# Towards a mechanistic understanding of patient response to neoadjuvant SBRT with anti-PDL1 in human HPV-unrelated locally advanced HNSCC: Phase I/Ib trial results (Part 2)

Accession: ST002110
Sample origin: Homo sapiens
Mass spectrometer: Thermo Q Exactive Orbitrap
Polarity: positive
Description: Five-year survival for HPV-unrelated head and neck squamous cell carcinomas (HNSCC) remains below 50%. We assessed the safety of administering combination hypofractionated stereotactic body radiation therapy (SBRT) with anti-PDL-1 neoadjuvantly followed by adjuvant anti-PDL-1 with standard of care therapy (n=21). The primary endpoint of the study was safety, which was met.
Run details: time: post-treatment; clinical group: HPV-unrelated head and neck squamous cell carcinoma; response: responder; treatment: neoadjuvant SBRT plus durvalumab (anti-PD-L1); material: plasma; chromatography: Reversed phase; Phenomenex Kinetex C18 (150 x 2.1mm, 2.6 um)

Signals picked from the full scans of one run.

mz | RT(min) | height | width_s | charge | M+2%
127.112 | 0.17 | 2.5e4 | 2 | - | -
126.055 | 0.17 | 2.4e4 | 4 | - | -
321.905 | 0.17 | 2.4e4 | 3 | - | -
142.962 | 0.18 | 2.5e4 | 5 | - | -
356.010 | 0.18 | 3.0e4 | 3 | - | -
73.065 | 0.18 | 2.7e4 | 3 | - | -
86.084 | 0.19 | 2.6e4 | 3 | - | -
155.933 | 0.20 | 3.3e4 | 9 | - | -
320.887 | 0.20 | 3.0e4 | 4 | - | -
139.112 | 0.20 | 2.5e4 | 2 | - | -
122.096 | 0.20 | 2.5e4 | 4 | - | -
326.879 | 0.21 | 3.4e4 | 13 | - | -
304.921 | 0.21 | 2.7e4 | 2 | - | -
291.890 | 0.21 | 4.8e4 | 27 | - | -
223.096 | 0.21 | 3.6e4 | 9 | - | -
177.956 | 0.21 | 3.5e4 | 4 | - | -
97.969 | 0.21 | 3.4e4 | 18 | - | -
144.043 | 0.21 | 3.3e4 | 12 | - | -
307.914 | 0.21 | 3.2e4 | 7 | - | -
192.967 | 0.21 | 3.1e4 | 4 | - | -
123.080 | 0.21 | 3.0e4 | 13 | - | -
166.943 | 0.21 | 3.0e4 | 2 | - | -
184.018 | 0.21 | 2.9e4 | 5 | - | -
142.961 | 0.21 | 2.8e4 | 5 | - | -
166.999 | 0.21 | 2.7e4 | 5 | - | -
294.101 | 0.21 | 2.7e4 | 7 | - | -
225.075 | 0.21 | 2.6e4 | 4 | - | -
112.520 | 0.22 | 1.5e5 | 10 | - | -
228.232 | 0.22 | 3.6e4 | 30 | - | -
198.978 | 0.22 | 3.0e4 | 9 | - | -
132.066 | 0.22 | 3.0e4 | 8 | - | -
123.117 | 0.22 | 2.8e4 | 5 | - | -
195.138 | 0.22 | 2.6e4 | 8 | - | -
127.075 | 0.22 | 6.1e4 | 28 | - | -
87.004 | 0.22 | 3.7e4 | 5 | - | -
167.963 | 0.22 | 3.6e4 | 11 | - | -
69.994 | 0.22 | 3.4e4 | 10 | - | -
202.996 | 0.22 | 3.4e4 | 17 | - | -
125.060 | 0.22 | 3.1e4 | 18 | - | -
166.004 | 0.22 | 3.0e4 | 10 | - | -
144.989 | 0.22 | 2.8e4 | 10 | - | -
132.035 | 0.23 | 7.0e4 | 6 | - | -
91.507 | 0.23 | 2.9e4 | 4 | - | -
209.153 | 0.23 | 2.4e4 | 6 | - | -
136.062 | 0.24 | 2.8e4 | 6 | - | -
316.927 | 0.24 | 2.5e4 | 6 | - | -
187.096 | 0.24 | 3.4e4 | 3 | - | -
94.065 | 0.24 | 3.2e4 | 4 | - | -
221.994 | 0.24 | 2.8e4 | 6 | - | -
180.950 | 0.24 | 2.3e4 | 2 | - | -
230.982 | 0.24 | 2.3e4 | 6 | - | -
144.024 | 0.25 | 3.3e4 | 7 | - | -
153.033 | 0.25 | 2.9e4 | 2 | - | -
354.041 | 0.25 | 2.6e4 | 4 | - | -
86.084 | 0.25 | 2.4e4 | 2 | - | -
179.093 | 0.25 | 4.1e4 | 22 | - | -
83.086 | 0.25 | 3.4e4 | 18 | - | -
146.081 | 0.25 | 3.3e4 | 7 | - | -
195.088 | 0.25 | 2.9e4 | 8 | - | -
183.029 | 0.25 | 2.9e4 | 5 | - | -
159.006 | 0.25 | 2.9e4 | 4 | - | -
153.127 | 0.25 | 2.8e4 | 6 | - | -
85.078 | 0.26 | 2.9e4 | 4 | - | -
124.039 | 0.26 | 2.8e4 | 9 | - | -
238.004 | 0.27 | 2.7e4 | 9 | - | -
73.065 | 0.27 | 3.1e4 | 8 | - | -
96.961 | 0.28 | 2.8e4 | 6 | - | -
176.958 | 0.28 | 2.8e4 | 3 | - | -
151.075 | 0.28 | 2.4e4 | 3 | - | -
99.014 | 0.28 | 7.7e4 | 3 | - | -
77.999 | 0.28 | 3.5e4 | 10 | - | -
137.079 | 0.29 | 3.1e4 | 9 | - | -
99.969 | 0.29 | 2.2e4 | 3 | - | -
181.993 | 0.30 | 3.4e4 | 17 | - | -
187.981 | 0.30 | 3.1e4 | 8 | - | -
189.980 | 0.30 | 2.5e4 | 6 | - | -
112.520 | 0.30 | 1.4e5 | 8 | - | -
118.527 | 0.30 | 3.3e4 | 6 | - | -
213.185 | 0.30 | 2.9e4 | 15 | - | -
157.097 | 0.30 | 2.5e4 | 5 | - | -
138.055 | 0.31 | 2.7e4 | 6 | - | -
91.507 | 0.31 | 2.5e4 | 2 | - | -
160.097 | 0.32 | 2.3e4 | 7 | - | -
139.112 | 0.33 | 3.3e4 | 18 | - | -
123.117 | 0.33 | 2.7e4 | 4 | - | -
137.096 | 0.33 | 2.6e4 | 2 | - | -
172.985 | 0.34 | 3.4e4 | 18 | - | -
241.216 | 0.34 | 3.4e4 | 24 | - | -
210.009 | 0.34 | 2.9e4 | 2 | - | -
126.091 | 0.34 | 2.8e4 | 15 | - | -
85.028 | 0.34 | 2.7e4 | 4 | - | -
109.022 | 0.34 | 9.2e4 | 14 | - | -
237.020 | 0.34 | 2.8e4 | 12 | - | -
176.958 | 0.34 | 2.8e4 | 4 | - | -
133.097 | 0.34 | 2.8e4 | 6 | - | -
181.122 | 0.35 | 2.9e4 | 12 | - | -
383.983 | 0.35 | 2.6e4 | 3 | - | -
142.962 | 0.36 | 2.6e4 | 6 | - | -
99.014 | 0.36 | 6.7e4 | 2 | - | -
193.999 | 0.36 | 3.7e4 | 12 | - | -
304.921 | 0.36 | 2.6e4 | 4 | - | -
114.066 | 0.36 | 2.4e4 | 3 | - | -
166.943 | 0.37 | 3.2e4 | 8 | - | -
102.066 | 0.37 | 3.1e4 | 8 | - | -
320.887 | 0.37 | 2.9e4 | 5 | - | -
208.039 | 0.37 | 2.6e4 | 3 | - | -
225.075 | 0.37 | 2.6e4 | 3 | - | -
185.154 | 0.37 | 2.6e4 | 8 | - | -
99.014 | 0.38 | 6.8e4 | 4 | - | -
187.008 | 0.38 | 3.4e4 | 11 | - | -
155.070 | 0.38 | 3.3e4 | 16 | - | -
124.039 | 0.38 | 3.2e4 | 8 | - | -
230.982 | 0.38 | 3.0e4 | 3 | - | -
137.079 | 0.38 | 2.8e4 | 5 | - | -
137.923 | 0.38 | 2.4e4 | 3 | - | -
151.075 | 0.39 | 2.6e4 | 5 | - | -
135.927 | 0.39 | 2.8e4 | 6 | - | -
195.962 | 0.40 | 4.2e4 | 14 | - | -
128.971 | 0.40 | 2.9e4 | 2 | - | -
173.117 | 0.40 | 2.8e4 | 10 | - | -
97.969 | 0.40 | 3.0e4 | 5 | - | -
171.138 | 0.40 | 2.7e4 | 5 | - | -
138.480 | 0.41 | 4.8e4 | 24 | - | -
176.983 | 0.41 | 3.8e4 | 19 | - | -
73.065 | 0.41 | 3.1e4 | 10 | - | -
243.070 | 0.42 | 2.8e4 | 6 | - | -
109.515 | 0.42 | 1.5e5 | 6 | - | -
88.004 | 0.42 | 4.4e4 | 4 | - | -
153.949 | 0.42 | 2.8e4 | 3 | - | -
123.117 | 0.42 | 2.6e4 | 5 | - | -
112.520 | 0.44 | 1.1e5 | 2 | - | -
116.966 | 0.44 | 7.3e4 | 22 | - | -
142.959 | 0.44 | 2.5e4 | 1 | - | -
153.938 | 0.45 | 4.3e4 | 4 | - | -
72.937 | 0.45 | 2.9e4 | 3 | - | -
110.009 | 0.45 | 2.3e4 | 3 | - | -
219.019 | 0.45 | 3.4e4 | 8 | - | -
157.122 | 0.45 | 3.3e4 | 16 | - | -
192.967 | 0.45 | 3.3e4 | 9 | - | -
132.066 | 0.45 | 3.0e4 | 15 | - | -
96.961 | 0.45 | 2.9e4 | 9 | - | -
143.107 | 0.46 | 3.5e4 | 14 | - | -
112.520 | 0.46 | 1.3e5 | 6 | - | -
155.993 | 0.46 | 5.8e4 | 8 | - | -
193.989 | 0.46 | 4.0e4 | 9 | - | -
183.029 | 0.46 | 3.5e4 | 8 | - | -
129.066 | 0.46 | 3.2e4 | 5 | - | -
98.955 | 0.46 | 3.0e4 | 9 | - | -
146.081 | 0.46 | 3.0e4 | 9 | - | -
159.006 | 0.46 | 2.9e4 | 7 | - | -
166.943 | 0.46 | 2.8e4 | 7 | - | -
160.986 | 0.47 | 5.6e4 | 7 | - | -
176.128 | 0.47 | 4.2e4 | 16 | - | -
187.981 | 0.47 | 4.1e4 | 12 | - | -
127.087 | 0.47 | 3.9e4 | 18 | - | -
130.123 | 0.47 | 3.6e4 | 18 | - | -
177.956 | 0.47 | 3.4e4 | 17 | - | -
167.963 | 0.47 | 3.2e4 | 12 | - | -
144.043 | 0.47 | 2.9e4 | 13 | - | -
153.127 | 0.47 | 2.9e4 | 9 | - | -
144.024 | 0.47 | 2.8e4 | 9 | - | -
85.028 | 0.47 | 2.7e4 | 4 | - | -
113.107 | 0.47 | 2.6e4 | 3 | - | -
146.961 | 0.47 | 2.5e4 | 4 | - | -
137.923 | 0.47 | 2.4e4 | 5 | - | -
157.097 | 0.47 | 2.3e4 | 1 | - | -
199.180 | 0.48 | 3.3e4 | 27 | - | -
172.985 | 0.48 | 2.7e4 | 2 | - | -
126.091 | 0.48 | 3.5e4 | 2 | - | -
151.075 | 0.48 | 3.0e4 | 4 | - | -
189.980 | 0.48 | 2.4e4 | 4 | - | -
195.138 | 0.48 | 2.4e4 | 8 | - | -
204.967 | 0.49 | 3.1e4 | 20 | - | -
202.996 | 0.51 | 3.0e4 | 7 | - | -
116.082 | 0.51 | 2.7e4 | 3 | - | -
72.937 | 0.51 | 2.4e4 | 4 | - | -
356.010 | 0.51 | 3.6e4 | 8 | - | -
112.076 | 0.51 | 3.3e4 | 10 | - | -
215.010 | 0.51 | 3.0e4 | 6 | - | -
142.961 | 0.51 | 3.0e4 | 10 | - | -
185.154 | 0.51 | 2.9e4 | 5 | - | -
291.890 | 0.52 | 4.2e4 | 3 | - | -
146.081 | 0.52 | 3.4e4 | 2 | - | -
305.017 | 0.52 | 3.4e4 | 8 | - | -
195.962 | 0.52 | 3.1e4 | 8 | - | -
171.138 | 0.52 | 3.0e4 | 4 | - | -
144.988 | 0.52 | 2.9e4 | 9 | - | -
126.055 | 0.52 | 2.9e4 | 9 | - | -
110.060 | 0.52 | 2.6e4 | 3 | - | -
132.035 | 0.52 | 5.5e4 | 2 | - | -
151.937 | 0.52 | 3.2e4 | 22 | - | -
118.527 | 0.52 | 3.2e4 | 4 | - | -
215.128 | 0.52 | 2.8e4 | 3 | - | -
304.921 | 0.52 | 2.7e4 | 3 | - | -
126.955 | 0.52 | 2.6e4 | 3 | - | -
99.014 | 0.53 | 6.6e4 | 4 | - | -
181.122 | 0.53 | 3.7e4 | 8 | - | -
296.863 | 0.53 | 3.6e4 | 20 | - | -
198.978 | 0.53 | 3.6e4 | 17 | - | -
227.200 | 0.53 | 3.3e4 | 5 | - | -
187.096 | 0.53 | 3.3e4 | 10 | - | -
173.117 | 0.53 | 2.7e4 | 3 | - | -
170.949 | 0.54 | 3.4e4 | 7 | - | -
209.154 | 0.54 | 2.7e4 | 4 | - | -
140.082 | 0.54 | 3.3e4 | 12 | - | -
182.947 | 0.55 | 2.3e5 | 1 | - | -
153.948 | 0.56 | 3.8e5 | 1 | - | -
180.950 | 0.56 | 2.6e5 | 1 | - | -
169.960 | 0.56 | 2.5e5 | 1 | - | -
171.959 | 0.56 | 1.7e5 | 1 | - | -
109.022 | 0.56 | 8.3e4 | 3 | - | -
314.943 | 0.57 | 2.5e5 | 3 | - | -
279.924 | 0.57 | 2.4e5 | 3 | - | -
251.929 | 0.57 | 1.6e5 | 2 | - | -
258.943 | 0.57 | 1.5e5 | 2 | - | -
115.957 | 0.57 | 1.5e5 | 2 | - | -
158.981 | 0.57 | 1.4e5 | 2 | - | -
133.968 | 0.57 | 1.4e5 | 2 | - | -
297.955 | 0.57 | 1.1e5 | 2 | - | -
235.952 | 0.58 | 1.5e5 | 2 | - | -
387.934 | 0.58 | 1.2e5 | 2 | - | -
403.874 | 0.58 | 1.1e5 | 2 | - | -
142.007 | 0.58 | 8.6e4 | 2 | - | -
346.908 | 0.58 | 3.9e5 | 3 | - | -
156.014 | 0.58 | 2.5e5 | 2 | - | -
371.957 | 0.58 | 2.5e5 | 2 | - | -
89.545 | 0.58 | 2.2e5 | 3 | - | -
288.938 | 0.58 | 1.8e5 | 3 | - | -
572.835 | 0.58 | 1.5e5 | 2 | - | -
244.946 | 0.58 | 1.5e5 | 2 | - | -
177.007 | 0.58 | 1.3e5 | 2 | - | -
459.857 | 0.58 | 1.3e5 | 2 | - | -
147.031 | 0.58 | 1.2e5 | 2 | - | -
136.062 | 0.58 | 1.2e5 | 2 | - | -
170.046 | 0.58 | 1.1e5 | 2 | - | -
361.892 | 0.58 | 1.1e5 | 2 | - | -
254.986 | 0.59 | 2.5e5 | 2 | - | -
186.019 | 0.59 | 2.3e5 | 3 | - | -
298.966 | 0.59 | 2.2e5 | 3 | - | -
276.947 | 0.59 | 1.9e5 | 2 | - | -
404.872 | 0.59 | 1.9e5 | 3 | - | -
330.931 | 0.59 | 1.6e5 | 2 | - | -
309.974 | 0.59 | 1.6e5 | 1 | - | -
256.984 | 0.59 | 1.4e5 | 2 | - | -
388.894 | 0.59 | 1.3e5 | 1 | - | -
120.032 | 0.59 | 1.3e5 | 3 | - | -
148.027 | 0.59 | 1.3e5 | 2 | - | -
455.909 | 0.59 | 1.3e5 | 2 | - | -
233.888 | 0.59 | 1.1e5 | 2 | - | -
442.878 | 0.59 | 3.9e5 | 2 | 1 | 34
156.984 | 0.59 | 3.4e5 | 3 | - | -
84.038 | 0.59 | 3.4e5 | 3 | - | -
229.937 | 0.59 | 3.3e5 | 2 | - | -
218.984 | 0.59 | 3.3e5 | 3 | - | -
272.961 | 0.59 | 3.2e5 | 2 | - | -
159.017 | 0.59 | 3.2e5 | 2 | - | -
247.948 | 0.59 | 2.8e5 | 3 | - | -
184.003 | 0.59 | 2.7e5 | 3 | - | -
325.951 | 0.59 | 2.6e5 | 2 | - | -
359.895 | 0.59 | 2.6e5 | 2 | - | -
184.030 | 0.59 | 2.2e5 | 2 | - | -
483.904 | 0.59 | 2.1e5 | 2 | - | -
439.932 | 0.59 | 2.1e5 | 1 | - | -
243.959 | 0.59 | 1.8e5 | 2 | - | -
117.990 | 0.59 | 1.7e5 | 2 | - | -
302.003 | 0.59 | 1.7e5 | 2 | - | -
284.925 | 0.59 | 1.6e5 | 2 | - | -
249.945 | 0.59 | 1.6e5 | 2 | - | -
263.946 | 0.59 | 1.6e5 | 2 | - | -
325.019 | 0.59 | 1.5e5 | 2 | - | -
168.025 | 0.59 | 1.3e5 | 2 | - | -
489.854 | 0.59 | 1.2e5 | 1 | - | -
410.950 | 0.60 | 3.7e5 | 3 | - | -
170.066 | 0.60 | 3.4e5 | 3 | - | -
273.916 | 0.60 | 3.4e5 | 4 | - | -
499.881 | 0.60 | 3.1e5 | 3 | - | -
105.003 | 0.60 | 3.1e5 | 3 | - | -
292.925 | 0.60 | 2.2e5 | 3 | - | -
260.924 | 0.60 | 2.2e5 | 3 | - | -
86.992 | 0.60 | 2.2e5 | 2 | - | -
588.813 | 0.60 | 2.0e5 | 2 | - | -
258.937 | 0.60 | 2.0e5 | 2 | - | -
72.028 | 0.60 | 1.8e5 | 3 | - | -
275.912 | 0.60 | 1.6e5 | 3 | - | -
203.059 | 0.60 | 1.5e5 | 3 | - | -
127.003 | 0.60 | 1.4e5 | 2 | - | -
105.021 | 0.60 | 1.4e5 | 3 | - | -
312.920 | 0.60 | 1.1e5 | 2 | - | -
161.014 | 0.60 | 1.0e5 | 2 | - | -
186.044 | 0.60 | 3.8e5 | 3 | - | -
231.065 | 0.60 | 3.2e5 | 2 | - | -
146.499 | 0.60 | 2.9e5 | 1 | - | -
104.532 | 0.60 | 2.7e5 | 2 | - | -
333.447 | 0.60 | 2.7e5 | 1 | - | -
136.008 | 0.60 | 2.3e5 | 3 | - | -
158.049 | 0.60 | 2.1e5 | 3 | - | -
312.934 | 0.60 | 2.0e5 | 2 | - | -
175.002 | 0.60 | 2.0e5 | 3 | - | -
101.053 | 0.60 | 1.9e5 | 3 | - | -
269.959 | 0.60 | 1.8e5 | 2 | - | -
145.017 | 0.60 | 1.7e5 | 2 | - | -
218.910 | 0.60 | 1.7e5 | 3 | - | -
117.022 | 0.60 | 1.7e5 | 3 | - | -
79.516 | 0.60 | 1.5e5 | 2 | - | -
112.520 | 0.60 | 1.4e5 | 3 | - | -
116.986 | 0.60 | 1.4e5 | 3 | - | -
200.937 | 0.60 | 1.3e5 | 2 | - | -
212.032 | 0.60 | 8.6e4 | 2 | - | -
284.938 | 0.61 | 3.8e5 | 2 | - | -
111.549 | 0.61 | 3.8e5 | 2 | - | -
426.928 | 0.61 | 3.7e5 | 3 | - | -
213.018 | 0.61 | 3.7e5 | 4 | - | -
437.912 | 0.61 | 3.5e5 | 1 | - | -
72.009 | 0.61 | 3.5e5 | 3 | - | -
300.963 | 0.61 | 3.3e5 | 3 | - | -
526.842 | 0.61 | 3.2e5 | 1 | - | -
93.015 | 0.61 | 3.2e5 | 3 | - | -
158.012 | 0.61 | 2.8e5 | 3 | - | -
92.024 | 0.61 | 2.4e5 | 1 | - | -
177.996 | 0.61 | 2.4e5 | 2 | - | -
126.983 | 0.61 | 2.3e5 | 2 | - | -
80.988 | 0.61 | 2.3e5 | 3 | - | -
101.528 | 0.61 | 2.2e5 | 4 | - | -
236.921 | 0.61 | 1.8e5 | 3 | - | -
70.511 | 0.61 | 1.6e5 | 3 | - | -
85.515 | 0.61 | 9.6e4 | 3 | - | -
300.915 | 0.61 | 3.9e5 | 1 | - | -
366.866 | 0.61 | 3.6e5 | 1 | - | -
143.011 | 0.61 | 3.3e5 | 2 | - | -
106.029 | 0.61 | 3.1e5 | 2 | - | -
124.544 | 0.61 | 2.9e5 | 2 | - | -
321.034 | 0.61 | 2.4e5 | 2 | - | -
103.532 | 0.61 | 2.4e5 | 2 | - | -
389.021 | 0.61 | 2.3e5 | 1 | - | -
113.035 | 0.61 | 2.0e5 | 4 | - | -
111.537 | 0.61 | 1.8e5 | 3 | - | -
91.528 | 0.61 | 1.8e5 | 3 | - | -
93.024 | 0.61 | 1.7e5 | 2 | - | -
157.028 | 0.61 | 1.6e5 | 3 | - | -
606.864 | 0.62 | 3.1e5 | 1 | - | -
292.914 | 0.62 | 2.8e5 | 2 | - | -
224.927 | 0.62 | 2.8e5 | 1 | - | -
306.893 | 0.62 | 2.8e5 | 2 | - | -
307.892 | 0.62 | 2.0e5 | 3 | - | -
307.019 | 0.62 | 1.9e5 | 1 | - | -
206.955 | 0.62 | 1.7e5 | 1 | - | -
239.089 | 0.62 | 1.3e5 | 3 | - | -
727.827 | 0.62 | 1.1e5 | 2 | - | -
544.893 | 0.62 | 3.4e5 | 1 | - | -
612.881 | 0.62 | 3.3e5 | 1 | - | -
456.844 | 0.62 | 2.9e5 | 1 | - | -
639.853 | 0.62 | 2.6e5 | 1 | - | -
320.870 | 0.62 | 2.6e5 | 1 | - | -
680.868 | 0.62 | 2.4e5 | 1 | - | -
317.115 | 0.62 | 2.4e5 | 3 | - | -
173.078 | 0.62 | 2.2e5 | 3 | - | -
105.042 | 0.62 | 2.0e5 | 3 | - | -
201.089 | 0.62 | 1.8e5 | 3 | - | -
157.083 | 0.62 | 1.1e5 | 2 | - | -
245.048 | 0.63 | 2.8e5 | 1 | - | -
707.841 | 0.63 | 2.7e5 | 1 | - | -
673.848 | 0.63 | 2.6e5 | 1 | - | -
381.023 | 0.63 | 2.3e5 | 1 | - | -
665.861 | 0.63 | 2.1e5 | 1 | - | -
449.010 | 0.63 | 2.0e5 | 1 | - | -
531.013 | 0.63 | 2.0e5 | 1 | - | -
343.025 | 0.63 | 1.8e5 | 2 | - | -
268.028 | 0.63 | 1.3e5 | 1 | - | -
974.813 | 0.63 | 3.8e5 | 1 | - | -
183.110 | 0.63 | 2.7e5 | 2 | - | -
205.092 | 0.63 | 2.5e5 | 2 | - | -
175.144 | 0.63 | 2.4e5 | 3 | - | -
336.015 | 0.63 | 2.2e5 | 2 | - | -
108.949 | 0.64 | 4.0e5 | 2 | - | -
176.936 | 0.64 | 3.7e5 | 2 | - | -
263.013 | 0.64 | 3.1e5 | 2 | - | -
713.822 | 0.64 | 2.3e5 | 2 | - | -
193.035 | 0.64 | 2.3e5 | 2 | - | -
306.977 | 0.64 | 2.1e5 | 2 | - | -
216.015 | 0.64 | 1.9e5 | 2 | - | -
781.811 | 0.64 | 1.8e5 | 2 | - | -
645.837 | 0.64 | 1.7e5 | 2 | - | -
192.074 | 0.64 | 1.6e5 | 2 | - | -
82.026 | 0.64 | 1.3e5 | 2 | - | -
750.788 | 0.65 | 3.9e5 | 1 | - | -
818.776 | 0.65 | 2.7e5 | 1 | - | -
284.995 | 0.65 | 2.1e5 | 3 | - | -
188.176 | 0.65 | 1.7e5 | 1 | - | -
132.987 | 0.65 | 1.5e5 | 2 | - | -
165.988 | 0.65 | 1.9e5 | 2 | - | -
189.134 | 0.65 | 1.4e5 | 2 | - | -
121.974 | 0.65 | 1.3e5 | 2 | - | -
364.916 | 0.66 | 3.6e5 | 1 | - | -
133.061 | 0.66 | 3.5e5 | 4 | - | -
137.071 | 0.66 | 3.0e5 | 1 | - | -
155.043 | 0.66 | 2.7e5 | 3 | - | -
100.917 | 0.66 | 1.7e5 | 1 | - | -
298.052 | 0.66 | 1.6e5 | 3 | - | -
196.118 | 0.66 | 1.6e5 | 2 | - | -
180.003 | 0.66 | 3.9e5 | 1 | - | -
